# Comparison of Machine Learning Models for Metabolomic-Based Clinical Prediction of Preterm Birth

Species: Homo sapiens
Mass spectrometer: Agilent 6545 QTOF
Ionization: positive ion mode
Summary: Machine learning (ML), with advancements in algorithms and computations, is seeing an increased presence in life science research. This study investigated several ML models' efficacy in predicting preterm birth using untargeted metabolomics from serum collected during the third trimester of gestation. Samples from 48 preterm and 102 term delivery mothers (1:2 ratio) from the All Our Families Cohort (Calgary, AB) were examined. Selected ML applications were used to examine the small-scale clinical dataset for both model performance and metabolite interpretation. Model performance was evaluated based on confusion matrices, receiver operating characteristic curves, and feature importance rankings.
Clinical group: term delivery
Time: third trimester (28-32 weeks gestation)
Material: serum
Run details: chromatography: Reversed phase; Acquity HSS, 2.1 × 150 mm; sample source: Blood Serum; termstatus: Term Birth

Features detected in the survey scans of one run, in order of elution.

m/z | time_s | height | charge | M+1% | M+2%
207.159 | 343 | 1.3e3 | - | - | -
295.151 | 343 | 4.0e2 | - | - | -
333.144 | 344 | 5.1e2 | - | - | -
267.156 | 344 | 4.1e2 | - | - | -
291.116 | 344 | 3.2e2 | - | - | -
139.112 | 344 | 3.2e2 | - | - | -
192.065 | 344 | 3.2e2 | - | - | -
287.146 | 345 | 9.6e2 | - | - | -
263.125 | 345 | 4.0e2 | - | - | -
463.250 | 345 | 3.8e2 | - | - | -
325.161 | 346 | 3.2e2 | - | - | -
253.140 | 346 | 8.5e2 | - | - | -
251.088 | 346 | 4.9e2 | - | - | -
299.144 | 346 | 4.1e2 | - | - | -
224.127 | 346 | 3.5e2 | - | - | -
240.091 | 346 | 3.4e2 | - | - | -
98.984 | 347 | 1.2e3 | - | - | -
245.174 | 347 | 5.3e2 | - | - | -
369.151 | 347 | 3.6e2 | - | - | -
90.008 | 347 | 3.1e2 | - | - | -
210.112 | 347 | 1.6e3 | - | - | -
397.145 | 347 | 4.9e2 | - | - | -
91.007 | 347 | 3.7e2 | - | - | -
155.047 | 347 | 3.7e2 | - | - | -
145.035 | 347 | 3.2e2 | - | - | -
241.140 | 347 | 4.2e2 | - | - | -
167.013 | 347 | 3.4e2 | - | - | -
356.881 | 347 | 3.2e2 | - | - | -
257.099 | 348 | 5.5e2 | - | - | -
217.082 | 348 | 3.0e2 | - | - | -
246.094 | 348 | 4.5e2 | - | - | -
537.323 | 348 | 1.3e3 | - | - | -
238.141 | 348 | 1.0e3 | - | - | -
343.135 | 348 | 8.9e2 | - | - | -
309.130 | 348 | 6.4e2 | - | - | -
943.989 | 348 | 3.7e2 | - | - | -
327.177 | 349 | 3.6e2 | - | - | -
332.211 | 349 | 8.7e2 | - | - | -
301.161 | 349 | 5.2e2 | - | - | -
122.097 | 349 | 3.7e2 | - | - | -
